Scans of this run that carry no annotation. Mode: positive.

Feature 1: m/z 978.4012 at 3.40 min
157.089, 0.14 / 162.053, 0.14 / 245.120, 0.18 / 270.183, 0.15 / 279.160, 0.18 / 294.112, 0.15 / 300.125, 0.15 / 371.192, 0.16 / 381.313, 0.17 / 397.208, 0.19 / 450.195, 0.14 / 454.228, 0.16 / 474.189, 0.17 / 489.263, 0.16 / 615.379, 0.20 / 702.333, 0.14 / 766.251, 0.43 / 769.259, 0.14 / 832.271, 0.14 / 960.359, 0.15 / 962.387, 0.23 / 978.401, 1.00

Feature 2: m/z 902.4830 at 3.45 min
185.128, 0.23 / 286.173, 0.20 / 296.159, 0.18 / 304.149, 0.76 / 344.184, 0.24 / 375.188, 0.26 / 397.207, 0.29 / 415.222, 0.31 / 468.247, 0.31 / 486.258, 0.48 / 487.257, 0.18 / 528.302, 0.39 / 554.320, 0.22 / 571.349, 0.27 / 573.340, 0.22 / 581.331, 0.24 / 582.330, 0.21 / 595.259, 0.29 / 599.339, 1.00 / 600.343, 0.37 / 900.479, 0.22 / 902.480, 0.64

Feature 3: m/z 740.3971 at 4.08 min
201.124, 0.14 / 217.081, 0.15 / 229.117, 0.23 / 231.164, 0.19 / 290.153, 0.16 / 295.167, 0.16 / 300.158, 0.19 / 330.166, 0.26 / 369.214, 0.17 / 410.186, 0.25 / 427.176, 0.15 / 445.189, 1.00 / 493.229, 0.24 / 495.166, 0.19 / 580.257, 0.28 / 590.247, 0.15 / 608.256, 0.47 / 609.265, 0.28 / 628.342, 0.31 / 661.654, 0.15 / 685.427, 0.18 / 721.334, 0.20

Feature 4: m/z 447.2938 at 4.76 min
84.079, 0.22 / 85.083, 0.16 / 111.117, 0.18 / 115.999, 0.16 / 130.059, 0.16 / 130.077, 0.14 / 136.071, 0.14 / 137.074, 0.14 / 149.096, 0.16 / 162.819, 0.14 / 176.078, 0.17 / 201.207, 0.16 / 205.088, 0.19 / 223.108, 0.14 / 229.752, 0.14 / 233.167, 0.15 / 234.154, 0.14 / 241.104, 0.16 / 318.279, 0.14 / 366.158, 0.14 / 408.226, 0.15 / 447.290, 1.00

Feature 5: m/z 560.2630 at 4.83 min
102.062, 0.17 / 107.011, 0.16 / 110.070, 0.25 / 120.085, 0.15 / 129.101, 0.26 / 130.113, 0.16 / 145.101, 0.18 / 163.143, 0.16 / 177.100, 0.17 / 193.154, 0.16 / 219.174, 0.19 / 229.121, 0.15 / 239.080, 0.17 / 246.146, 0.23 / 247.013, 0.16 / 268.119, 0.16 / 293.043, 0.15 / 343.160, 0.15 / 363.163, 0.20 / 375.213, 0.16 / 421.196, 0.23 / 560.263, 1.00

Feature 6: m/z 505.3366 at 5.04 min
84.077, 0.09 / 86.098, 0.09 / 87.054, 0.08 / 102.026, 0.11 / 104.107, 0.09 / 129.097, 0.08 / 149.009, 0.09 / 184.123, 0.09 / 189.177, 0.10 / 220.873, 0.10 / 241.045, 0.09 / 242.080, 0.08 / 249.029, 0.08 / 265.142, 0.10 / 293.202, 0.08 / 329.154, 0.09 / 338.927, 0.08 / 364.364, 0.08 / 386.087, 0.09 / 420.327, 0.08 / 424.826, 0.08 / 505.335, 1.00

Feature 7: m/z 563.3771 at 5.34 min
119.105, 0.10 / 136.073, 0.09 / 147.108, 0.10 / 170.118, 0.11 / 242.222, 0.10 / 269.100, 0.10 / 286.142, 0.09 / 298.152, 0.09 / 333.119, 0.09 / 334.140, 0.09 / 346.042, 0.11 / 351.172, 0.11 / 360.173, 0.09 / 362.129, 0.10 / 394.164, 0.09 / 405.108, 0.11 / 482.908, 0.10 / 486.580, 0.10 / 520.027, 0.11 / 561.173, 0.09 / 561.300, 0.09 / 563.378, 1.00

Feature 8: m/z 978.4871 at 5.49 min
129.065, 0.84 / 163.059, 0.57 / 187.077, 0.62 / 187.102, 0.57 / 207.108, 0.56 / 247.104, 0.57 / 285.147, 0.57 / 299.165, 0.60 / 326.182, 0.57 / 387.138, 0.53 / 423.370, 0.67 / 441.364, 1.00 / 455.359, 0.58 / 554.510, 0.60 / 555.297, 0.67 / 598.299, 0.71 / 605.444, 0.56 / 869.929, 0.69 / 888.762, 0.56 / 921.997, 0.60 / 957.401, 0.56 / 961.502, 0.79

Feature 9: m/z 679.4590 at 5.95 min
84.079, 0.13 / 86.095, 0.11 / 139.041, 0.12 / 140.079, 0.14 / 155.110, 0.12 / 157.136, 0.12 / 159.114, 0.11 / 175.134, 0.15 / 213.148, 0.13 / 306.109, 0.11 / 310.202, 0.11 / 373.205, 0.11 / 425.281, 0.13 / 433.300, 0.11 / 440.217, 0.11 / 446.256, 0.11 / 492.319, 0.11 / 512.993, 0.11 / 541.865, 0.13 / 585.186, 0.10 / 589.219, 0.12 / 679.460, 1.00

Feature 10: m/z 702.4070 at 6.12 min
109.098, 0.15 / 157.102, 0.15 / 185.087, 0.13 / 273.135, 0.14 / 287.222, 0.13 / 315.164, 0.13 / 333.183, 1.00 / 334.185, 0.27 / 361.180, 0.16 / 363.128, 0.12 / 385.189, 0.16 / 403.245, 0.14 / 412.026, 0.13 / 446.266, 0.13 / 474.258, 0.14 / 475.269, 0.13 / 553.065, 0.13 / 569.323, 0.12 / 587.344, 0.18 / 589.348, 0.12 / 607.030, 0.13 / 620.029, 0.14

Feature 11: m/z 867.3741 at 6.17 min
120.085, 0.05 / 158.080, 0.06 / 196.113, 0.05 / 227.093, 0.05 / 246.139, 0.05 / 347.256, 0.05 / 348.053, 0.07 / 375.320, 0.05 / 385.166, 0.05 / 398.282, 0.05 / 437.194, 0.17 / 452.040, 0.05 / 453.167, 1.00 / 453.232, 0.10 / 454.173, 0.25 / 455.169, 0.09 / 457.406, 0.05 / 517.790, 0.05 / 551.775, 0.05 / 565.130, 0.05 / 664.761, 0.05 / 722.388, 0.05

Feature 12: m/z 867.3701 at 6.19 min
123.146, 0.03 / 129.099, 0.03 / 154.114, 0.04 / 203.102, 0.04 / 233.166, 0.03 / 300.108, 0.03 / 350.717, 0.03 / 410.043, 0.04 / 437.195, 0.06 / 437.228, 0.04 / 437.955, 0.03 / 452.142, 0.03 / 453.167, 1.00 / 454.167, 0.27 / 455.167, 0.20 / 458.232, 0.03 / 485.217, 0.03 / 587.053, 0.03 / 608.701, 0.04 / 650.271, 0.03 / 772.919, 0.03 / 822.317, 0.03

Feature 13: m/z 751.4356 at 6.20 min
146.985, 0.09 / 193.961, 0.10 / 204.081, 0.10 / 230.072, 0.09 / 333.257, 0.10 / 342.203, 0.09 / 355.236, 0.10 / 381.088, 0.10 / 398.664, 0.10 / 400.173, 0.11 / 421.131, 0.10 / 437.193, 1.00 / 437.258, 0.11 / 438.192, 0.28 / 439.201, 0.15 / 442.033, 0.09 / 471.876, 0.10 / 487.703, 0.10 / 490.278, 0.10 / 570.279, 0.12 / 612.853, 0.10 / 699.366, 0.11

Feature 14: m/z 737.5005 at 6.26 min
104.052, 0.12 / 136.075, 0.11 / 147.088, 0.15 / 158.883, 0.10 / 201.124, 0.11 / 217.008, 0.11 / 217.145, 0.10 / 253.998, 0.10 / 316.243, 0.10 / 319.309, 0.10 / 325.153, 0.11 / 327.080, 0.11 / 336.111, 0.16 / 352.939, 0.13 / 445.379, 0.11 / 490.274, 0.10 / 501.282, 0.11 / 501.567, 0.12 / 504.916, 0.09 / 570.203, 0.10 / 653.589, 0.15 / 737.500, 1.00

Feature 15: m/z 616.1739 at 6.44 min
129.092, 0.11 / 187.145, 0.12 / 243.219, 0.12 / 282.234, 0.09 / 335.212, 0.14 / 337.283, 0.12 / 338.280, 0.10 / 402.343, 0.10 / 443.342, 0.09 / 445.722, 0.10 / 457.232, 0.26 / 466.700, 0.10 / 498.160, 0.11 / 527.012, 0.10 / 554.959, 0.10 / 555.169, 0.19 / 557.162, 0.42 / 557.238, 0.12 / 569.201, 0.10 / 599.359, 0.11 / 614.183, 0.12 / 616.175, 1.00

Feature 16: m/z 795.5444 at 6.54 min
120.910, 0.07 / 164.104, 0.09 / 167.005, 0.07 / 203.174, 0.07 / 209.075, 0.09 / 325.267, 0.08 / 339.066, 0.07 / 342.045, 0.07 / 344.181, 0.08 / 364.163, 0.08 / 410.212, 0.10 / 437.188, 0.08 / 473.198, 0.09 / 500.268, 0.08 / 595.124, 0.08 / 615.740, 0.08 / 643.067, 0.08 / 672.307, 0.07 / 678.615, 0.09 / 715.044, 0.07 / 755.090, 0.07 / 795.544, 1.00

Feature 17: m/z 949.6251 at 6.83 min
67.929, 0.05 / 104.106, 0.10 / 143.123, 0.05 / 184.071, 0.04 / 185.092, 0.05 / 225.040, 0.03 / 414.256, 0.04 / 442.183, 0.04 / 478.331, 0.08 / 496.212, 0.05 / 496.339, 1.00 / 496.410, 0.11 / 497.341, 0.30 / 497.428, 0.05 / 498.344, 0.10 / 518.323, 0.08 / 519.313, 0.04 / 519.360, 0.05 / 534.303, 0.04 / 541.772, 0.03 / 695.721, 0.04 / 882.940, 0.04

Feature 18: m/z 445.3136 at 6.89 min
123.121, 0.19 / 151.074, 0.11 / 165.091, 0.42 / 165.163, 0.13 / 166.092, 0.17 / 175.943, 0.14 / 255.104, 0.11 / 280.204, 0.19 / 313.185, 0.10 / 321.207, 0.12 / 324.089, 0.16 / 328.142, 0.15 / 335.296, 0.11 / 339.235, 0.12 / 343.130, 0.13 / 375.278, 0.09 / 381.849, 0.12 / 383.233, 0.10 / 385.185, 0.14 / 401.231, 0.12 / 408.366, 0.09 / 445.310, 1.00

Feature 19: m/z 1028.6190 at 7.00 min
104.105, 0.10 / 145.042, 0.05 / 184.072, 0.07 / 313.288, 0.07 / 359.054, 0.05 / 374.167, 0.04 / 429.017, 0.07 / 438.310, 0.05 / 485.267, 0.08 / 486.265, 0.05 / 487.266, 0.05 / 496.340, 0.07 / 502.315, 0.05 / 522.359, 0.13 / 523.360, 0.11 / 524.365, 0.05 / 540.211, 0.04 / 544.337, 1.00 / 545.339, 0.55 / 546.348, 0.12 / 1023.673, 0.05 / 1025.692, 0.07

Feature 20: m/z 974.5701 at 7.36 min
104.127, 0.20 / 169.025, 0.15 / 173.026, 0.16 / 184.068, 0.17 / 242.151, 0.14 / 255.108, 0.18 / 341.307, 0.88 / 421.282, 0.18 / 422.273, 0.27 / 486.470, 0.17 / 507.564, 0.14 / 508.305, 0.23 / 512.308, 0.13 / 524.370, 0.39 / 526.315, 1.00 / 526.376, 0.18 / 527.313, 0.43 / 538.442, 0.17 / 548.316, 0.14 / 727.403, 0.14 / 781.987, 0.17 / 970.670, 0.21

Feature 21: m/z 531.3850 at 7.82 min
64.995, 0.06 / 98.985, 0.09 / 113.131, 0.08 / 121.096, 0.06 / 132.104, 0.10 / 176.996, 0.10 / 190.966, 0.07 / 195.006, 0.07 / 240.104, 0.07 / 286.699, 0.06 / 291.221, 0.08 / 311.291, 0.06 / 341.302, 0.06 / 351.252, 0.07 / 356.217, 0.08 / 403.124, 0.07 / 419.198, 0.08 / 427.209, 0.06 / 460.335, 0.07 / 496.397, 0.06 / 511.206, 0.07 / 531.385, 1.00

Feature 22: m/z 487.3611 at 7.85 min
93.071, 0.11 / 127.016, 0.09 / 129.101, 0.14 / 154.126, 0.09 / 158.025, 0.11 / 161.060, 0.09 / 171.075, 0.11 / 172.947, 0.10 / 248.951, 0.08 / 252.207, 0.10 / 283.177, 0.10 / 314.206, 0.09 / 365.150, 0.09 / 371.157, 0.08 / 382.245, 0.09 / 388.187, 0.08 / 393.863, 0.10 / 401.132, 0.08 / 419.329, 0.12 / 426.265, 0.17 / 471.250, 0.09 / 487.363, 1.00

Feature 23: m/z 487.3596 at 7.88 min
107.085, 0.08 / 109.098, 0.10 / 135.078, 0.06 / 143.049, 0.09 / 155.010, 0.09 / 159.146, 0.06 / 183.043, 0.08 / 185.049, 0.08 / 188.047, 0.08 / 209.084, 0.06 / 243.127, 0.09 / 282.288, 0.07 / 307.202, 0.06 / 309.195, 0.07 / 312.268, 0.06 / 315.162, 0.09 / 321.696, 0.12 / 357.236, 0.07 / 427.206, 0.11 / 431.263, 0.08 / 485.187, 0.11 / 487.360, 1.00

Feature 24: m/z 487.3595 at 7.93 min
109.104, 0.11 / 113.000, 0.09 / 162.033, 0.13 / 164.926, 0.07 / 170.977, 0.09 / 175.061, 0.08 / 205.065, 0.07 / 207.051, 0.10 / 244.095, 0.09 / 249.190, 0.10 / 266.121, 0.08 / 343.224, 0.10 / 361.717, 0.07 / 367.224, 0.08 / 373.040, 0.07 / 421.233, 0.09 / 434.833, 0.08 / 439.217, 0.11 / 446.273, 0.07 / 471.307, 0.07 / 485.272, 0.10 / 487.360, 1.00

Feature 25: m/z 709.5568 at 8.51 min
353.267, 0.97 / 354.271, 0.24 / 355.269, 0.04 / 379.282, 1.00 / 380.285, 0.27 / 381.291, 0.04

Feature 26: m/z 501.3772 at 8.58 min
140.044, 0.10 / 140.066, 0.11 / 142.947, 0.09 / 177.174, 0.10 / 193.124, 0.08 / 217.128, 0.12 / 247.170, 0.12 / 250.057, 0.09 / 318.712, 0.09 / 321.229, 0.08 / 326.172, 0.10 / 333.188, 0.07 / 352.212, 0.06 / 353.321, 0.10 / 354.199, 0.09 / 361.215, 0.11 / 362.239, 0.10 / 363.322, 0.08 / 369.242, 0.09 / 405.144, 0.10 / 457.297, 0.10 / 501.374, 1.00

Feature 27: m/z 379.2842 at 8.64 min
88.023, 0.15 / 95.088, 0.16 / 96.087, 0.16 / 113.019, 0.11 / 121.100, 0.14 / 129.079, 0.11 / 150.142, 0.14 / 167.043, 0.12 / 169.009, 0.11 / 192.996, 0.11 / 195.070, 0.11 / 204.078, 0.11 / 209.196, 0.12 / 215.111, 0.18 / 217.034, 0.16 / 220.055, 0.12 / 250.090, 0.16 / 276.103, 0.12 / 294.251, 0.18 / 337.154, 0.11 / 374.985, 0.12 / 379.281, 1.00

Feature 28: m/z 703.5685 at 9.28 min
78.926, 0.09 / 133.975, 0.08 / 150.100, 0.08 / 178.178, 0.10 / 184.072, 1.00 / 186.075, 0.08 / 251.232, 0.09 / 262.124, 0.07 / 266.292, 0.09 / 347.281, 0.08 / 373.020, 0.07 / 380.156, 0.07 / 404.778, 0.07 / 421.259, 0.07 / 438.308, 0.08 / 480.355, 0.08 / 571.066, 0.09 / 623.601, 0.08 / 699.968, 0.08 / 700.495, 0.10 / 700.689, 0.11 / 703.562, 0.08

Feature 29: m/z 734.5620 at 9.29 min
100.049, 0.08 / 138.058, 0.07 / 176.069, 0.07 / 184.073, 1.00 / 185.076, 0.07 / 186.080, 0.08 / 261.143, 0.08 / 293.208, 0.08 / 339.278, 0.13 / 375.285, 0.08 / 393.283, 0.07 / 395.739, 0.07 / 400.244, 0.10 / 413.305, 0.06 / 424.321, 0.07 / 525.384, 0.07 / 539.405, 0.07 / 564.737, 0.08 / 590.551, 0.09 / 591.579, 0.10 / 619.319, 0.07 / 734.552, 0.08

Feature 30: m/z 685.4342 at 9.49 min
87.045, 0.08 / 105.117, 0.08 / 158.067, 0.07 / 160.083, 0.09 / 168.058, 0.10 / 173.117, 0.08 / 185.116, 0.08 / 204.081, 0.07 / 205.099, 0.08 / 211.144, 0.10 / 233.184, 0.10 / 246.825, 0.07 / 284.817, 0.09 / 311.175, 0.08 / 320.320, 0.08 / 325.277, 0.08 / 339.307, 0.07 / 504.138, 0.08 / 583.680, 0.08 / 675.241, 0.08 / 682.595, 0.08 / 685.430, 1.00

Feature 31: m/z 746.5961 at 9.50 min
85.097, 0.10 / 91.053, 0.10 / 121.104, 0.15 / 149.132, 0.08 / 164.010, 0.07 / 184.073, 1.00 / 201.158, 0.08 / 227.125, 0.07 / 227.161, 0.07 / 232.038, 0.08 / 284.811, 0.07 / 311.291, 0.09 / 330.970, 0.08 / 359.255, 0.18 / 361.277, 0.07 / 390.270, 0.08 / 409.334, 0.09 / 606.555, 0.08 / 606.651, 0.08 / 686.418, 0.07 / 743.503, 0.11 / 744.218, 0.08

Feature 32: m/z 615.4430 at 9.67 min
146.094, 0.11 / 206.014, 0.09 / 228.203, 0.08 / 229.776, 0.15 / 258.928, 0.12 / 262.839, 0.08 / 263.158, 0.12 / 304.157, 0.08 / 327.191, 0.11 / 332.216, 0.10 / 347.793, 0.08 / 364.755, 0.09 / 412.490, 0.11 / 444.715, 0.09 / 487.865, 0.10 / 539.008, 0.12 / 541.485, 0.08 / 558.308, 0.12 / 575.330, 0.09 / 613.344, 0.09 / 613.421, 0.10 / 615.440, 1.00

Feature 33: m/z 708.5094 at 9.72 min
184.071, 0.34 / 195.148, 0.15 / 264.883, 0.12 / 279.000, 0.11 / 327.080, 0.12 / 459.687, 0.12 / 495.267, 0.46 / 496.265, 0.20 / 496.331, 0.12 / 551.326, 0.61 / 552.332, 0.25 / 553.329, 0.15 / 553.443, 0.15 / 573.291, 0.11 / 607.389, 1.00 / 607.979, 0.13 / 608.393, 0.55 / 609.398, 0.20 / 663.454, 0.36 / 664.452, 0.36 / 665.456, 0.20 / 706.438, 0.12

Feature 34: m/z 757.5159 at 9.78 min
58.089, 0.12 / 97.078, 0.12 / 117.098, 0.13 / 124.999, 0.20 / 184.074, 1.00 / 184.120, 0.12 / 186.121, 0.13 / 215.143, 0.13 / 233.174, 0.20 / 235.180, 0.13 / 244.169, 0.27 / 257.156, 0.15 / 272.971, 0.11 / 273.185, 0.13 / 302.219, 0.25 / 380.758, 0.13 / 392.377, 0.11 / 417.320, 0.14 / 418.287, 0.11 / 469.245, 0.12 / 618.596, 0.16 / 757.518, 0.30

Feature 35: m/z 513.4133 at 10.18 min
101.068, 0.10 / 131.010, 0.08 / 157.047, 0.08 / 176.059, 0.09 / 184.884, 0.10 / 198.125, 0.10 / 255.143, 0.09 / 256.274, 0.21 / 257.284, 0.13 / 282.869, 0.08 / 283.271, 0.07 / 288.831, 0.09 / 289.795, 0.09 / 319.809, 0.08 / 354.803, 0.12 / 426.799, 0.10 / 437.469, 0.10 / 447.016, 0.09 / 470.315, 0.12 / 472.079, 0.09 / 511.158, 0.09 / 513.414, 1.00

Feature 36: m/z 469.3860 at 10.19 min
63.964, 0.08 / 87.041, 0.14 / 98.986, 0.12 / 138.060, 0.16 / 155.003, 0.11 / 175.008, 0.09 / 239.049, 0.11 / 243.105, 0.11 / 284.815, 0.13 / 285.822, 0.10 / 302.047, 0.14 / 302.849, 0.09 / 309.160, 0.09 / 334.307, 0.08 / 341.296, 0.10 / 347.182, 0.08 / 369.257, 0.09 / 390.376, 0.13 / 397.303, 0.07 / 427.309, 0.11 / 466.340, 0.10 / 469.385, 1.00

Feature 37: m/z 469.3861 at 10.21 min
90.976, 0.14 / 109.091, 0.11 / 153.059, 0.12 / 199.018, 0.10 / 201.113, 0.11 / 218.119, 0.09 / 221.186, 0.09 / 245.102, 0.10 / 268.952, 0.09 / 272.951, 0.11 / 284.818, 0.09 / 285.802, 0.15 / 339.026, 0.13 / 343.149, 0.12 / 368.267, 0.09 / 397.338, 0.17 / 426.314, 0.13 / 427.518, 0.15 / 433.271, 0.14 / 466.356, 0.11 / 466.515, 0.08 / 469.384, 1.00

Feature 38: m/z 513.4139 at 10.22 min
133.084, 0.13 / 135.117, 0.11 / 142.937, 0.13 / 146.912, 0.12 / 169.025, 0.13 / 169.918, 0.11 / 246.242, 0.11 / 256.255, 0.13 / 269.275, 0.13 / 271.233, 0.11 / 283.263, 0.22 / 293.028, 0.12 / 302.800, 0.11 / 304.983, 0.12 / 325.827, 0.17 / 337.819, 0.12 / 371.180, 0.12 / 377.793, 0.11 / 453.795, 0.11 / 469.306, 0.15 / 511.379, 0.12 / 513.413, 1.00

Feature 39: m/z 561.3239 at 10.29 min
177.126, 0.12 / 211.971, 0.14 / 219.000, 0.16 / 222.985, 0.14 / 223.138, 0.12 / 259.139, 0.13 / 272.120, 0.13 / 282.267, 0.12 / 299.299, 0.13 / 324.314, 0.13 / 327.337, 0.15 / 346.785, 0.14 / 385.028, 0.12 / 457.275, 0.13 / 513.352, 0.12 / 515.319, 0.19 / 517.346, 0.13 / 536.846, 0.16 / 559.381, 0.55 / 559.511, 0.29 / 559.614, 0.12 / 561.327, 1.00

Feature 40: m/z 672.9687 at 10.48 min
86.105, 0.53 / 99.082, 0.81 / 157.119, 0.56 / 206.141, 1.00 / 215.164, 0.43 / 233.174, 0.50 / 235.165, 0.49 / 264.185, 0.54 / 323.227, 0.47 / 352.793, 0.44 / 371.257, 0.48 / 431.345, 0.50 / 437.206, 0.52 / 507.120, 0.65 / 514.718, 0.44 / 515.341, 0.48 / 563.373, 0.46 / 571.936, 0.57 / 624.381, 0.46 / 652.619, 0.45 / 669.423, 0.44 / 669.910, 0.56

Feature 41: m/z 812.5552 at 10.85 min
87.048, 0.36 / 90.979, 0.26 / 145.087, 0.25 / 200.120, 1.00 / 203.128, 0.70 / 229.138, 0.46 / 237.818, 0.32 / 242.277, 0.26 / 258.163, 0.35 / 261.191, 0.29 / 264.188, 0.29 / 266.149, 0.32 / 272.166, 0.30 / 316.207, 0.53 / 421.241, 0.26 / 463.775, 0.26 / 475.291, 0.25 / 502.261, 0.31 / 585.444, 0.25 / 623.606, 0.26 / 809.528, 0.26 / 812.552, 0.51

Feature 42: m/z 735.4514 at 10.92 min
90.978, 0.13 / 101.058, 0.13 / 115.074, 0.14 / 117.089, 0.15 / 148.030, 0.15 / 159.131, 0.13 / 160.035, 0.14 / 184.070, 0.16 / 203.141, 0.17 / 235.174, 0.14 / 247.830, 0.17 / 276.847, 0.13 / 312.036, 0.14 / 363.231, 0.15 / 426.980, 0.12 / 458.177, 0.13 / 663.379, 0.12 / 664.988, 0.12 / 671.241, 0.17 / 698.546, 0.12 / 698.951, 0.14 / 735.453, 1.00

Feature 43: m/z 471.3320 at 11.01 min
159.119, 0.07 / 174.089, 0.11 / 184.888, 0.12 / 188.104, 0.13 / 191.027, 0.09 / 216.137, 0.24 / 217.147, 0.18 / 234.154, 0.07 / 234.187, 0.08 / 242.854, 0.11 / 245.155, 0.09 / 262.057, 0.08 / 314.704, 0.16 / 347.167, 0.07 / 357.138, 0.11 / 369.177, 0.11 / 394.448, 0.15 / 427.268, 0.19 / 469.331, 0.22 / 469.385, 0.27 / 469.419, 0.09 / 471.331, 1.00

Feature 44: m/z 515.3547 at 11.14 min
135.001, 0.13 / 147.056, 0.14 / 173.098, 0.13 / 176.066, 0.21 / 180.886, 0.14 / 242.847, 0.18 / 256.261, 0.14 / 274.805, 0.11 / 284.807, 0.12 / 295.110, 0.14 / 319.051, 0.13 / 369.266, 0.11 / 383.022, 0.10 / 411.319, 0.11 / 467.398, 0.12 / 469.316, 0.12 / 470.306, 0.12 / 497.327, 0.10 / 498.391, 0.12 / 501.329, 0.11 / 512.284, 0.12 / 515.353, 1.00

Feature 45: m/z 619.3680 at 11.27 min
90.981, 0.20 / 158.966, 0.18 / 160.038, 0.12 / 216.926, 0.15 / 218.911, 0.14 / 237.120, 0.20 / 287.016, 0.12 / 331.159, 0.20 / 337.085, 0.13 / 344.863, 0.14 / 357.006, 0.15 / 359.015, 0.13 / 368.989, 0.13 / 394.155, 0.12 / 414.762, 0.16 / 430.317, 0.15 / 515.332, 0.21 / 573.367, 0.19 / 574.359, 0.14 / 592.895, 0.14 / 617.575, 0.15 / 619.362, 1.00

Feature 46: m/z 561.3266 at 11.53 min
123.080, 0.09 / 153.055, 0.10 / 163.002, 0.09 / 184.889, 0.17 / 185.894, 0.14 / 204.989, 0.10 / 227.145, 0.10 / 282.282, 0.09 / 326.884, 0.10 / 330.846, 0.09 / 345.123, 0.09 / 435.227, 0.10 / 491.386, 0.11 / 515.325, 0.12 / 516.327, 0.13 / 520.291, 0.10 / 548.406, 0.09 / 555.252, 0.10 / 559.156, 0.10 / 559.383, 0.54 / 559.517, 1.00 / 561.327, 0.51

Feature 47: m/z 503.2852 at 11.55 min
93.879, 0.15 / 120.003, 0.15 / 163.000, 0.15 / 184.885, 0.14 / 205.074, 0.13 / 216.921, 0.14 / 218.928, 0.13 / 230.926, 0.13 / 243.854, 0.14 / 244.844, 0.14 / 255.127, 0.17 / 278.139, 0.18 / 299.186, 0.13 / 348.183, 0.14 / 358.199, 0.15 / 359.193, 0.14 / 370.416, 0.15 / 413.255, 0.14 / 435.327, 0.19 / 457.281, 0.28 / 501.377, 0.19 / 503.285, 1.00

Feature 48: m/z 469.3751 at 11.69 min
80.948, 0.48 / 184.978, 0.33 / 204.913, 0.32 / 264.022, 0.29 / 274.137, 0.32 / 285.817, 0.30 / 287.188, 0.43 / 288.173, 0.37 / 308.187, 0.40 / 319.146, 0.37 / 329.174, 0.43 / 343.221, 0.74 / 399.189, 0.35 / 415.311, 0.31 / 425.293, 0.29 / 427.273, 0.34 / 427.302, 0.40 / 428.067, 0.38 / 429.190, 0.30 / 467.248, 0.32 / 467.303, 0.39 / 469.381, 1.00

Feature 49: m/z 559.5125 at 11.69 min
80.948, 0.15 / 90.972, 0.18 / 116.069, 0.12 / 161.138, 0.10 / 184.886, 0.10 / 217.062, 0.10 / 222.977, 0.12 / 242.283, 0.09 / 264.289, 0.12 / 269.271, 0.13 / 284.813, 0.10 / 289.127, 0.12 / 292.860, 0.10 / 300.982, 0.11 / 326.163, 0.13 / 351.691, 0.12 / 416.969, 0.11 / 463.350, 0.10 / 473.231, 0.10 / 474.503, 0.12 / 557.429, 0.12 / 559.517, 1.00

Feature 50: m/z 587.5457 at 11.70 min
91.979, 0.26 / 160.029, 0.16 / 184.883, 0.18 / 210.053, 0.18 / 217.206, 0.21 / 218.918, 0.16 / 226.948, 0.54 / 245.948, 0.15 / 249.106, 0.15 / 252.872, 0.15 / 254.987, 0.16 / 315.015, 0.15 / 396.830, 0.16 / 416.945, 0.15 / 453.247, 0.15 / 482.809, 0.17 / 494.025, 0.22 / 519.269, 0.15 / 519.544, 0.18 / 531.240, 0.17 / 585.178, 0.14 / 587.544, 1.00

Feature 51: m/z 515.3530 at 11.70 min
118.970, 0.15 / 126.977, 0.16 / 165.165, 0.14 / 176.055, 0.13 / 184.886, 0.12 / 239.011, 0.12 / 242.849, 0.20 / 246.971, 0.12 / 249.025, 0.13 / 256.263, 0.21 / 274.064, 0.12 / 283.269, 0.12 / 284.264, 0.13 / 286.988, 0.11 / 319.786, 0.15 / 340.985, 0.13 / 363.782, 0.11 / 441.337, 0.11 / 469.317, 0.11 / 471.791, 0.11 / 513.435, 0.18 / 515.351, 1.00

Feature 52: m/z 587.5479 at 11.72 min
80.948, 0.13 / 90.976, 0.18 / 120.982, 0.10 / 123.035, 0.10 / 133.089, 0.12 / 163.140, 0.13 / 164.976, 0.09 / 176.970, 0.10 / 194.025, 0.09 / 216.928, 0.11 / 226.945, 0.10 / 321.143, 0.10 / 324.783, 0.10 / 382.859, 0.10 / 409.306, 0.09 / 423.176, 0.11 / 459.811, 0.10 / 509.024, 0.09 / 518.975, 0.09 / 585.367, 0.11 / 585.550, 0.18 / 587.546, 1.00

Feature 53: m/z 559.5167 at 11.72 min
90.979, 0.11 / 134.024, 0.11 / 136.001, 0.10 / 160.921, 0.09 / 162.993, 0.11 / 176.064, 0.10 / 191.029, 0.11 / 194.016, 0.11 / 215.166, 0.09 / 216.934, 0.11 / 218.997, 0.11 / 299.044, 0.11 / 300.893, 0.11 / 315.973, 0.12 / 351.175, 0.10 / 379.270, 0.10 / 457.265, 0.10 / 499.338, 0.11 / 515.327, 0.17 / 548.143, 0.14 / 557.438, 0.10 / 559.516, 1.00

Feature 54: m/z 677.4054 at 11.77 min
136.005, 0.10 / 193.159, 0.11 / 259.120, 0.09 / 298.316, 0.10 / 323.026, 0.11 / 334.153, 0.14 / 336.983, 0.13 / 371.160, 0.10 / 397.108, 0.09 / 408.801, 0.09 / 412.772, 0.10 / 427.789, 0.10 / 439.882, 0.09 / 442.115, 0.09 / 488.269, 0.14 / 514.537, 0.11 / 521.400, 0.09 / 613.048, 0.10 / 620.463, 0.11 / 673.538, 0.10 / 675.432, 0.10 / 677.403, 1.00

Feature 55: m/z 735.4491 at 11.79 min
87.044, 0.20 / 106.963, 0.20 / 135.006, 0.22 / 175.953, 0.19 / 184.889, 0.30 / 200.124, 0.20 / 200.950, 0.19 / 206.887, 0.22 / 216.918, 0.21 / 218.929, 0.18 / 226.952, 0.39 / 268.959, 0.22 / 387.000, 0.20 / 396.914, 0.19 / 410.851, 0.19 / 456.921, 0.19 / 551.489, 0.19 / 662.726, 0.19 / 696.963, 0.19 / 697.015, 0.19 / 733.240, 0.23 / 735.442, 1.00

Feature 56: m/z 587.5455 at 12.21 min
107.084, 0.13 / 125.871, 0.13 / 158.964, 0.29 / 179.068, 0.14 / 184.888, 0.16 / 208.974, 0.15 / 216.921, 0.22 / 226.949, 0.13 / 233.072, 0.16 / 254.828, 0.16 / 269.967, 0.14 / 320.890, 0.13 / 323.108, 0.15 / 328.317, 0.14 / 350.950, 0.13 / 353.353, 0.12 / 421.231, 0.18 / 503.000, 0.13 / 504.830, 0.16 / 505.339, 0.13 / 571.522, 0.13 / 587.545, 1.00

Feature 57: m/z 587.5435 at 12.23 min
80.944, 0.13 / 90.974, 0.10 / 203.125, 0.11 / 204.979, 0.11 / 216.919, 0.11 / 220.054, 0.11 / 256.913, 0.13 / 257.908, 0.13 / 257.956, 0.10 / 312.839, 0.12 / 313.839, 0.10 / 387.246, 0.11 / 395.256, 0.10 / 421.231, 0.15 / 458.272, 0.12 / 483.784, 0.13 / 546.988, 0.16 / 565.866, 0.13 / 569.370, 0.14 / 585.433, 0.10 / 585.531, 0.17 / 587.543, 1.00

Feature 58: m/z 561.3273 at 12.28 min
90.980, 0.13 / 135.043, 0.12 / 149.007, 0.10 / 162.046, 0.10 / 176.067, 0.11 / 216.937, 0.12 / 238.964, 0.10 / 259.124, 0.11 / 263.069, 0.14 / 282.004, 0.17 / 282.282, 0.11 / 310.311, 0.13 / 336.980, 0.11 / 371.166, 0.12 / 449.661, 0.11 / 461.442, 0.11 / 515.315, 0.12 / 558.253, 0.13 / 559.326, 0.11 / 559.384, 0.59 / 559.522, 0.78 / 561.326, 1.00

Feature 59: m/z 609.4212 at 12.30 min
117.110, 0.09 / 135.001, 0.09 / 146.107, 0.12 / 200.951, 0.13 / 224.008, 0.09 / 244.870, 0.09 / 252.885, 0.11 / 260.895, 0.10 / 269.982, 0.09 / 270.976, 0.09 / 272.982, 0.09 / 281.298, 0.10 / 301.803, 0.10 / 359.914, 0.09 / 371.229, 0.11 / 372.916, 0.09 / 373.231, 0.12 / 441.230, 0.10 / 458.277, 0.09 / 557.683, 0.09 / 606.395, 0.09 / 609.421, 1.00

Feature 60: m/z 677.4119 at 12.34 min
87.044, 0.14 / 118.103, 0.16 / 158.966, 0.13 / 215.255, 0.15 / 217.052, 0.18 / 233.991, 0.15 / 268.999, 0.15 / 272.178, 0.16 / 276.878, 0.13 / 300.826, 0.13 / 324.001, 0.13 / 343.051, 0.16 / 351.254, 0.13 / 352.843, 0.15 / 471.123, 0.13 / 475.911, 0.13 / 507.360, 0.14 / 608.404, 0.14 / 633.397, 0.13 / 652.454, 0.13 / 675.533, 0.24 / 677.411, 1.00

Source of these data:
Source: Mus musculus
Instrument: maXis
Sample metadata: health: healthy; genotype: germ free; sex: female; extract: methanol-water (1:1); method: extraction methanol-water (1:1); C18 positive ESI
Study: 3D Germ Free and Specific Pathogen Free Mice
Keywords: mouse
Accession: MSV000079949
